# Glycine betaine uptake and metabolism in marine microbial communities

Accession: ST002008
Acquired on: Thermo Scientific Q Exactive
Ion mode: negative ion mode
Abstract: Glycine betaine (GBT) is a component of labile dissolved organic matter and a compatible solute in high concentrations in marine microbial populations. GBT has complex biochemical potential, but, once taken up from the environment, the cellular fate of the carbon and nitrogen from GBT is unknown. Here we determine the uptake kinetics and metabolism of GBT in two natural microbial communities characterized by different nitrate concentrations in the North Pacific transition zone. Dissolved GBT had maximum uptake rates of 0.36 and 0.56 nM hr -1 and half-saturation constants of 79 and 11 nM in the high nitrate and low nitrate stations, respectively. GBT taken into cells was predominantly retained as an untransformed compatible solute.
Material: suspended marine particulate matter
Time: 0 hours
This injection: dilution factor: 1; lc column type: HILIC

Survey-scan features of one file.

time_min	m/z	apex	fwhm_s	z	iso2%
19.44	60.8697	6.6e5	8	-	-
19.44	100.0393	2.2e5	5	-	-
19.44	76.0028	1.7e5	9	-	-
19.46	265.9103	2.2e5	58	-	-
19.47	80.9156	1.1e5	9	-	-
19.49	60.9731	1.7e5	4	-	-
19.51	274.9095	9.8e4	8	-	-
19.52	60.9668	5.3e5	6	-	-
19.52	141.0006	9.8e4	8	-	-
19.54	61.0095	2.1e5	9	-	-
19.54	60.9738	1.6e5	4	-	-
19.55	171.0670	6.1e5	5	-	-
19.55	228.0070	2.1e5	32	-	-
19.55	174.9737	1.0e5	12	-	-
19.57	213.0728	1.7e5	26	-	-
19.60	253.9030	9.8e4	14	-	-
19.60	165.0187	9.7e4	11	-	-
19.62	60.9667	5.6e5	8	-	-
19.62	123.9011	1.5e5	18	-	-
19.63	61.0166	4.3e5	6	-	-
19.63	280.9056	2.3e5	6	-	-
19.65	61.0270	2.9e5	7	-	-
19.65	91.0209	2.5e5	9	-	-
19.65	198.9555	1.1e5	5	-	-
19.66	173.0826	2.6e5	22	-	-
19.66	135.9442	1.6e5	56	-	-
19.66	158.0464	1.6e5	13	-	-
19.66	112.9982	1.3e5	20	-	-
19.66	162.0777	1.2e5	13	-	-
19.68	84.0079	2.0e5	34	-	-
19.68	205.1594	1.9e5	19	-	-
19.68	101.0233	1.7e5	10	-	-
19.69	102.0549	9.5e4	6	-	-
19.71	90.0086	7.5e5	10	-	-
19.71	110.0349	7.2e5	9	-	-
19.71	76.9868	7.1e5	8	-	-
19.71	175.0620	7.0e5	11	-	-
19.71	97.0396	7.0e5	8	-	-
19.71	69.0082	6.6e5	7	-	-
19.71	76.0028	6.2e5	6	-	-
19.71	147.0668	5.8e5	10	-	-
19.71	60.9667	5.7e5	12	-	-
19.71	149.0460	5.7e5	8	-	-
19.71	121.0397	5.4e5	9	-	-
19.71	111.0553	5.1e5	11	-	-
19.71	189.0777	5.0e5	10	-	-
19.71	138.0663	5.0e5	10	-	-
19.71	186.0780	5.0e5	10	-	-
19.71	177.0776	4.8e5	6	-	-
19.71	67.0290	4.0e5	8	-	-
19.71	96.0080	4.0e5	8	-	-
19.71	172.0621	3.9e5	6	-	-
19.71	146.0351	3.9e5	8	-	-
19.71	152.0458	3.9e5	8	-	-
19.71	116.9275	3.9e5	181	-	-
19.71	166.0615	3.7e5	10	-	-
19.71	139.0503	3.7e5	7	-	-
19.71	61.0165	3.6e5	4	-	-
19.71	94.0035	3.5e5	13	-	-
19.71	150.0302	3.5e5	7	-	-
19.71	140.0456	3.3e5	9	-	-
19.71	113.0346	3.2e5	12	-	-
19.71	98.0348	3.1e5	8	-	-
19.71	201.0778	3.1e5	10	-	-
19.71	144.0559	3.1e5	15	-	-
19.71	104.0243	3.0e5	8	-	-
19.71	84.0192	2.9e5	13	-	-
19.71	94.0287	2.9e5	9	-	-
19.71	123.0189	2.8e5	13	-	-
19.71	96.0556	2.7e5	13	-	-
19.71	120.0193	2.7e5	10	-	-
19.71	134.0715	2.7e5	8	-	-
19.71	178.0616	2.5e5	10	-	-
19.71	127.0503	2.3e5	10	-	-
19.71	135.0303	2.3e5	9	-	-
19.71	151.0617	2.2e5	10	-	-
19.71	72.9919	2.1e5	8	-	-
19.71	179.0569	2.1e5	11	-	-
19.71	137.0459	2.1e5	7	-	-
19.71	191.0934	2.1e5	19	-	-
19.71	100.0393	2.0e5	17	-	-
19.71	126.0299	1.8e5	8	-	-
19.71	133.0591	1.7e5	14	-	-
19.71	119.0604	1.6e5	15	-	-
19.71	226.0732	1.5e5	13	-	-
19.71	158.0354	1.4e5	8	-	-
19.71	60.9777	1.4e5	19	-	-
19.71	60.9735	1.3e5	7	-	-
19.71	176.0571	1.1e5	7	-	-
19.71	200.0572	1.1e5	8	-	-
19.71	243.0999	9.7e4	7	-	-
19.73	246.9301	1.3e5	25	-	-
19.74	98.0236	7.1e5	10	-	-
19.74	93.0083	6.9e5	5	-	-
19.74	162.0665	5.8e5	14	-	-
19.74	116.0243	4.9e5	5	-	-
19.74	161.0461	4.8e5	5	-	-
19.74	111.0189	4.6e5	6	-	-
19.74	160.0509	4.5e5	9	-	-
19.74	187.0621	4.3e5	13	-	-
19.74	119.0241	3.8e5	9	-	-
19.74	198.0781	3.2e5	20	-	-
19.74	190.0730	3.2e5	13	-	-
19.74	133.0398	3.1e5	15	-	-
19.74	173.0462	3.0e5	12	-	-
19.74	138.0299	2.9e5	13	-	-
19.74	146.0715	2.7e5	20	-	-
19.74	193.0726	2.7e5	12	-	-
19.74	164.0459	2.7e5	10	-	-
19.74	188.0573	2.5e5	10	-	-
19.74	191.0569	2.5e5	8	-	-
19.74	135.0554	2.4e5	11	-	-
19.74	160.0621	2.3e5	8	-	-
19.74	225.0893	2.1e5	12	-	-
19.74	210.0783	2.1e5	10	-	-
19.74	184.0622	2.0e5	19	-	-
19.74	228.0889	2.0e5	16	-	-
19.74	159.0304	1.9e5	11	-	-
19.74	174.0666	1.9e5	16	-	-
19.74	161.0826	1.8e5	8	-	-
19.74	229.0843	1.7e5	5	-	-
19.74	151.0505	1.5e5	13	-	-
19.74	110.0236	1.5e5	21	-	-
19.74	100.0029	1.5e5	13	-	-
19.74	165.0775	1.4e5	12	-	-
19.74	200.0938	1.4e5	10	-	-
19.74	199.0622	1.4e5	7	-	-
19.74	183.0670	1.3e5	14	-	-
19.77	253.9029	1.1e5	10	-	-
19.80	274.9090	9.4e4	10	-	-
19.82	61.0265	2.1e5	16	-	-
19.87	134.9810	1.7e5	71	-	-
19.87	129.0912	1.4e5	28	-	-
19.90	60.8697	6.9e5	6	-	-
19.90	190.9744	2.3e5	41	-	-
19.90	112.9845	1.4e5	23	-	-
19.91	245.9140	1.5e5	14	-	-
19.93	92.0494	2.1e5	13	-	-
19.93	80.0106	1.4e5	15	-	-
19.93	129.0548	7.6e4	8	-	-
19.95	61.0359	2.8e5	42	-	-
19.95	138.0187	2.4e5	14	-	-
19.98	228.0046	2.1e5	42	-	-
19.99	161.0825	1.2e5	5	-	-
20.01	130.0401	6.8e5	5	-	-
20.01	121.0397	4.6e5	6	-	-
20.01	133.0510	4.5e5	8	-	-
20.01	188.0573	1.7e5	7	-	-
20.01	191.9749	1.6e5	8	-	-
20.01	174.0666	1.6e5	6	-	-
20.01	150.0300	1.5e5	5	-	-
20.01	222.9148	1.3e5	18	-	-
20.01	134.0714	1.2e5	10	-	-
20.02	101.0233	1.4e5	24	-	-
20.02	105.9347	1.4e5	8	-	-
20.02	127.0503	1.4e5	18	-	-
20.04	61.9984	1.8e5	9	-	-
20.07	60.8697	7.4e5	8	-	-
20.07	132.9834	5.1e5	193	-	-
20.09	148.9611	3.8e5	120	-	-
20.09	101.0345	1.5e5	38	-	-
20.09	112.9845	1.3e5	13	-	-
20.10	72.0079	1.9e5	83	-	-
20.13	60.8697	6.8e5	9	-	-
20.16	90.0086	7.8e5	5	-	-
20.16	93.0083	4.8e5	13	-	-
20.16	76.0028	3.9e5	8	-	-
20.16	216.0889	3.3e5	20	-	-
20.16	89.0134	2.8e5	17	-	-
20.16	98.0349	2.6e5	12	-	-
20.16	67.0290	2.6e5	29	-	-
20.16	150.0301	2.5e5	9	-	-
20.16	117.0188	2.4e5	31	-	-
20.16	96.0556	2.3e5	31	-	-
20.16	94.0036	2.1e5	15	-	-
20.16	138.0299	2.0e5	46	-	-
20.16	108.0556	1.9e5	18	-	-
20.16	108.0386	1.9e5	26	-	-
20.16	205.0728	1.8e5	11	-	-
20.16	156.0560	1.6e5	11	-	-
20.16	214.0803	1.5e5	47	-	-
20.16	141.0298	1.0e5	12	-	-
20.18	245.9140	1.3e5	14	-	-
20.18	198.9557	1.0e5	7	-	-
20.21	61.0045	2.5e5	18	-	-
20.21	123.0190	1.5e5	31	-	-
20.24	107.0240	4.7e5	36	-	-
20.24	186.0781	4.1e5	22	-	-
20.24	225.0893	1.7e5	21	-	-
20.24	182.0565	1.1e5	5	-	-
20.24	112.0393	1.1e5	14	-	-
20.24	160.0621	1.0e5	8	-	-
20.26	202.0731	3.7e5	8	-	-
20.26	185.0827	1.9e5	29	-	-
20.26	191.0570	1.8e5	17	-	-
20.26	134.0714	1.8e5	10	-	-
20.26	120.0193	1.7e5	13	-	-
20.26	179.0568	1.3e5	8	-	-
20.26	162.0302	1.2e5	8	-	-
20.29	157.0512	7.8e5	8	-	-
20.29	171.0670	7.7e5	7	-	-
20.29	105.0447	7.5e5	11	-	-
20.29	159.0669	5.7e5	8	-	-
20.29	175.0620	5.3e5	11	-	-
20.29	187.0621	4.8e5	11	-	-
20.29	147.0668	4.4e5	8	-	-
20.29	162.0665	3.9e5	28	-	-
20.29	172.0623	3.3e5	16	-	-
20.29	173.0826	2.8e5	16	-	-
20.29	201.0778	2.5e5	17	-	-
20.29	178.0617	2.1e5	19	-	-
20.29	213.0890	1.9e5	14	-	-
20.29	135.0555	1.9e5	37	-	-
20.29	161.0826	1.9e5	8	-	-
20.29	204.0889	1.7e5	12	-	-
20.29	135.0303	1.6e5	15	-	-
20.29	164.0822	1.6e5	11	-	-
20.29	183.0669	1.5e5	7	-	-
20.29	158.0464	1.4e5	22	-	-
20.29	230.1046	1.3e5	4	-	-
20.29	199.0621	1.3e5	11	-	-
20.29	143.0352	1.0e5	5	-	-
20.31	61.0169	6.8e5	8	-	-
20.31	198.0782	3.0e5	16	-	-
20.31	174.0667	2.3e5	24	-	-
20.31	228.0890	2.0e5	39	-	-
20.31	133.0591	2.0e5	40	-	-
20.31	196.0624	1.3e5	8	-	-
20.31	165.0776	1.3e5	27	-	-
20.31	174.0780	9.7e4	6	-	-
20.32	60.9567	3.1e5	27	-	-
20.32	61.0430	1.2e5	7	-	-
20.35	60.9737	2.0e5	12	-	-
20.35	203.9285	1.3e5	8	-	-
20.38	228.0019	2.1e5	15	-	-
20.38	135.9442	1.4e5	30	-	-
20.42	123.9011	1.1e5	9	-	-
20.42	151.0618	8.9e4	6	-	-
20.43	75.9934	3.8e5	432	-	-
20.43	60.9569	3.1e5	19	-	-
20.43	61.0101	2.0e5	19	-	-
20.43	112.9982	1.7e5	24	-	-
20.43	256.9468	1.1e5	27	-	-
20.45	120.0557	6.4e5	23	-	-
20.45	246.9300	1.6e5	27	-	-
20.45	89.0133	1.5e5	21	-	-
20.45	119.0605	1.1e5	10	-	-
20.46	60.8697	6.8e5	13	-	-
20.46	101.0596	2.3e5	40	-	-
20.46	210.0592	2.3e5	13	-	-
20.46	60.9733	1.9e5	8	-	-
20.46	178.0617	1.3e5	12	-	-
20.49	206.9522	2.5e5	13	-	-
20.49	232.9242	1.2e5	6	-	-
20.51	125.0346	4.4e5	25	-	-
20.51	213.0729	1.7e5	37	-	-
20.51	248.9224	1.6e5	8	-	-
20.51	265.9102	1.3e5	5	-	-
20.51	112.9846	1.3e5	23	-	-
20.51	137.0459	1.2e5	9	-	-
20.53	96.9687	2.6e5	72	-	-
20.53	88.0028	1.4e5	15	-	-
20.53	188.0571	1.0e5	8	-	-
20.53	141.0004	9.2e4	7	-	-
20.54	60.8696	4.9e5	7	-	-
20.54	184.0623	1.8e5	40	-	-
20.54	161.0825	1.6e5	13	-	-
20.54	108.0556	1.5e5	8	-	-
20.54	101.0345	1.5e5	11	-	-
20.57	193.0726	1.9e5	50	-	-
20.57	127.0503	1.9e5	16	-	-
20.57	146.0544	1.1e5	11	-	-
20.57	110.0236	1.1e5	9	-	-
20.59	97.0396	4.1e5	6	-	-
20.59	137.0347	3.7e5	6	-	-
20.59	228.0040	1.9e5	7	-	-
20.59	134.0715	1.4e5	15	-	-
20.59	204.0888	1.3e5	21	-	-
20.59	135.0303	1.3e5	5	-	-
20.60	100.0029	1.7e5	42	-	-
20.60	338.8958	1.2e5	9	-	-
20.60	253.9027	1.1e5	5	-	-
20.62	108.0192	5.9e5	20	-	-
20.62	69.0082	4.3e5	8	-	-
20.62	76.9868	3.3e5	11	-	-
20.62	161.0461	3.2e5	14	-	-
20.62	67.0290	2.7e5	13	-	-
20.62	84.0191	2.6e5	8	-	-
20.62	94.0035	2.1e5	8	-	-
20.62	123.0189	2.0e5	11	-	-
20.62	104.0243	1.6e5	8	-	-
20.62	205.0728	1.5e5	13	-	-
20.62	210.0782	1.4e5	4	-	-
20.62	183.0672	8.6e4	7	-	-
20.64	123.0554	4.6e5	36	-	-
20.68	76.0028	2.5e5	15	-	-
20.70	60.9673	3.8e5	8	-	-
20.70	61.0364	1.5e5	14	-	-
20.70	123.9011	1.1e5	8	-	-
20.71	139.0503	2.4e5	6	-	-
20.71	61.0052	1.8e5	26	-	-
20.73	256.9112	1.8e5	44	-	-
20.75	60.9567	3.2e5	58	-	-
20.75	115.0390	2.4e5	35	-	-
20.75	117.0186	1.3e5	25	-	-
20.76	213.0887	1.4e5	20	-	-
20.76	105.9348	1.3e5	8	-	-
20.76	304.9202	7.8e4	8	-	-
20.78	112.9981	1.3e5	21	-	-
20.79	60.8697	7.7e5	7	-	-
20.79	114.9352	1.1e5	12	-	-
20.82	61.0358	2.7e5	29	-	-
20.82	112.9846	1.2e5	10	-	-
20.86	133.0592	1.6e5	22	-	-
20.87	123.9010	1.3e5	8	-	-
20.87	101.0345	1.1e5	9	-	-
20.90	173.0826	2.2e5	11	-	-
20.90	76.9868	1.8e5	8	-	-
20.90	140.0456	1.8e5	9	-	-
20.90	228.0891	1.7e5	9	-	-
20.90	67.0290	1.6e5	8	-	-
20.90	84.0191	1.5e5	7	-	-
20.90	184.0622	1.5e5	10	-	-
20.90	225.0892	1.2e5	10	-	-
20.92	171.0669	4.7e5	10	-	-
20.92	60.9798	3.5e5	13	-	-
20.92	202.0731	3.0e5	8	-	-
20.92	198.0781	2.1e5	35	-	-
20.92	178.0617	1.9e5	9	-	-
20.92	150.0300	1.6e5	6	-	-
20.92	89.0134	1.4e5	10	-	-
20.92	151.0505	1.4e5	8	-	-
20.92	210.0783	1.4e5	19	-	-
20.92	135.0303	1.4e5	10	-	-
20.92	88.0028	1.3e5	32	-	-
20.93	193.0726	1.7e5	6	-	-
20.93	60.9737	1.5e5	11	-	-
20.93	232.9242	1.4e5	11	-	-
20.95	176.0459	1.3e5	8	-	-
20.95	159.0304	1.0e5	7	-	-
20.96	88.0393	1.1e5	10	-	-
20.98	158.0465	1.9e5	17	-	-
20.98	165.0774	1.5e5	8	-	-
20.98	256.9466	1.2e5	8	-	-
20.98	236.9147	1.1e5	5	-	-
21.00	228.0046	2.3e5	5	-	-
21.00	200.0572	1.1e5	7	-	-
21.01	96.0556	1.4e5	8	-	-
21.01	337.9065	1.2e5	26	-	-
21.03	127.0503	1.4e5	33	-	-
21.04	188.9538	1.6e5	21	-	-
21.04	280.9056	1.6e5	51	-	-
21.06	304.9207	1.1e5	12	-	-
21.08	60.9474	3.9e5	22	-	-
21.08	160.0621	1.4e5	10	-	-
21.08	114.9352	1.2e5	14	-	-
21.09	61.0359	3.4e5	13	-	-
21.09	128.0344	1.2e5	4	-	-
21.09	112.9982	1.0e5	8	-	-
21.11	178.0617	2.5e5	6	-	-
21.11	256.9112	2.3e5	19	-	-
21.11	84.0192	1.6e5	21	-	-
21.11	108.0385	1.5e5	32	-	-
21.11	191.0933	1.5e5	13	-	-
21.11	164.0823	1.3e5	10	-	-
21.12	61.0100	1.4e5	8	-	-
21.14	135.0303	1.2e5	7	-	-
21.15	61.0267	3.1e5	30	-	-
21.15	73.0157	1.3e5	8	-	-
21.15	151.0617	1.3e5	11	-	-
21.15	222.9147	1.1e5	14	-	-
21.17	138.0300	1.7e5	13	-	-
21.17	135.9442	1.2e5	9	-	-
21.17	232.0841	1.0e5	7	-	-
21.19	94.0035	1.6e5	20	-	-
21.19	176.0459	1.3e5	9	-	-
21.19	249.9702	1.1e5	8	-	-
21.20	67.0290	1.9e5	20	-	-
21.20	123.9010	9.8e4	13	-	-
21.20	129.0548	8.6e4	8	-	-
21.20	322.9187	7.5e4	8	-	-
21.22	188.9538	1.8e5	10	-	-
21.22	277.9178	1.1e5	9	-	-
21.23	60.9738	2.2e5	21	-	-
21.23	60.9571	2.2e5	8	-	-
21.25	60.8697	7.3e5	10	-	-
21.26	90.0086	3.5e5	14	-	-
21.26	123.0190	1.9e5	21	-	-
21.26	165.0776	1.6e5	8	-	-
21.26	134.9809	1.3e5	21	-	-
21.28	132.9834	4.2e5	32	-	-
21.28	228.0007	2.4e5	34	-	-
21.28	89.0233	1.4e5	6	-	-
21.30	101.0345	1.3e5	18	-	-
21.33	180.9575	3.9e5	74	-	-
21.33	73.0283	2.1e5	95	-	-
21.34	246.9300	2.8e5	29	-	-
21.34	96.0556	1.9e5	9	-	-
21.34	190.9745	1.3e5	5	-	-
21.34	135.9443	1.2e5	10	-	-
